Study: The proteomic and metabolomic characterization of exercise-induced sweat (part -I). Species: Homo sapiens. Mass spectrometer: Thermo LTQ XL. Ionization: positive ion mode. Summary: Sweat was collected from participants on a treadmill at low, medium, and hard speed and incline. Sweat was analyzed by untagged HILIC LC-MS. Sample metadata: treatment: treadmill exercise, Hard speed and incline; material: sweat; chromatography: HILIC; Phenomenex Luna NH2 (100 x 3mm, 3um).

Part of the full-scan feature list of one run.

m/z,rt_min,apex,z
186.860,17.52,1.3e5,-
87.091,17.53,1.0e5,-
73.076,17.53,8.4e4,-
87.092,17.57,1.2e5,-
86.096,17.64,1.1e5,-
195.122,17.65,1.0e5,-
186.868,17.66,1.3e5,-
87.091,17.73,1.0e5,-
86.096,17.75,8.0e4,-
73.076,17.78,7.3e4,-
83.060,17.78,1.2e5,-
86.096,17.82,1.0e5,-
73.076,17.84,7.3e4,-
73.076,17.92,1.1e5,-
72.080,17.92,8.9e4,-
186.880,17.98,1.3e5,-
86.096,17.98,8.8e4,-
186.874,18.02,1.3e5,-
195.122,18.06,1.3e5,-
124.086,18.10,1.2e5,-
86.096,18.17,1.1e5,-
124.087,18.19,1.1e5,-
124.087,18.24,1.1e5,-
70.065,18.24,9.1e4,-
87.091,18.24,1.3e5,-
195.124,18.25,1.0e5,-
86.096,18.25,9.6e4,-
87.092,18.32,1.2e5,-
186.874,18.33,1.1e5,-
74.060,18.34,1.3e5,-
186.894,18.34,1.2e5,-
86.096,18.34,1.1e5,-
124.087,18.43,1.3e5,-
87.092,18.51,1.1e5,-
86.096,18.53,9.2e4,-
86.096,18.57,1.0e5,-
124.086,18.64,1.2e5,-
87.091,18.66,1.1e5,-
73.076,18.70,9.5e4,-
83.060,18.76,9.7e4,-
86.096,18.78,1.3e5,-
87.091,18.83,1.2e5,-
74.060,18.85,1.2e5,-
124.086,18.88,1.3e5,-
186.866,18.90,1.3e5,-
83.060,18.94,1.2e5,-
195.123,18.96,1.1e5,-
87.091,18.97,1.1e5,-
195.122,18.99,1.0e5,-
86.096,19.01,1.3e5,-
186.896,19.05,1.3e5,-
87.092,19.05,1.2e5,-
87.091,19.10,1.1e5,-
195.122,19.12,1.1e5,-
86.096,19.14,1.3e5,-
124.086,19.16,1.1e5,-
87.091,19.19,9.5e4,-
73.076,19.22,8.2e4,-
124.087,19.23,1.3e5,-
72.080,19.25,8.3e4,-
87.091,19.35,1.3e5,-
124.087,19.40,1.2e5,-
87.091,19.42,1.2e5,-
86.096,19.47,1.3e5,-
124.087,19.48,1.3e5,-
86.096,19.54,1.2e5,-
83.060,19.55,1.1e5,-
86.096,19.60,1.2e5,-
87.091,19.61,1.3e5,-
186.892,19.69,1.3e5,-
124.087,19.70,1.1e5,-
195.122,19.70,9.4e4,-
70.065,19.70,8.9e4,-
87.091,19.73,1.1e5,-
86.096,19.76,1.1e5,-
186.886,19.77,1.3e5,-
83.060,19.79,1.2e5,-
186.900,19.83,1.1e5,-
124.086,19.83,1.1e5,-
86.096,19.89,1.1e5,-
217.104,19.95,1.2e5,-
90.055,20.02,1.2e5,-
195.122,20.05,1.1e5,-
86.096,20.07,1.2e5,-
186.895,20.10,1.0e5,-
186.892,20.13,1.3e5,-
86.096,20.14,1.0e5,-
86.096,20.21,9.8e4,-
195.123,20.21,1.2e5,-
86.096,20.24,9.5e4,-
186.852,20.30,8.6e4,-
87.091,20.33,1.3e5,-
86.096,20.39,1.1e5,-
195.123,20.40,9.8e4,-
83.060,20.43,9.5e4,-
75.099,20.45,8.6e4,-
217.105,20.46,1.3e5,-
86.096,20.46,9.5e4,-
87.091,20.48,1.1e5,-
73.076,20.53,9.5e4,-
86.096,20.54,1.1e5,-
87.091,20.56,1.3e5,-
186.880,20.58,1.3e5,-
75.100,20.64,8.2e4,-
186.860,20.65,1.2e5,-
87.091,20.76,1.2e5,-
217.103,20.79,1.0e5,-
86.096,20.79,1.1e5,-
195.122,20.80,1.0e5,-
86.096,20.85,1.1e5,-
217.104,20.89,1.3e5,-
74.060,20.91,1.2e5,-
73.076,20.91,8.1e4,-
124.087,20.94,1.1e5,-
87.091,20.98,1.1e5,-
86.096,20.98,1.3e5,-
124.087,21.02,1.2e5,-
195.121,21.06,9.2e4,-
124.086,21.08,1.2e5,-
72.080,21.09,9.4e4,-
87.092,21.12,1.1e5,-
124.087,21.21,1.3e5,-
195.123,21.25,1.2e5,-
86.096,21.34,1.1e5,-
409.152,21.34,9.1e4,-
72.080,21.42,8.4e4,-
87.091,21.43,1.3e5,-
75.100,21.46,9.6e4,-
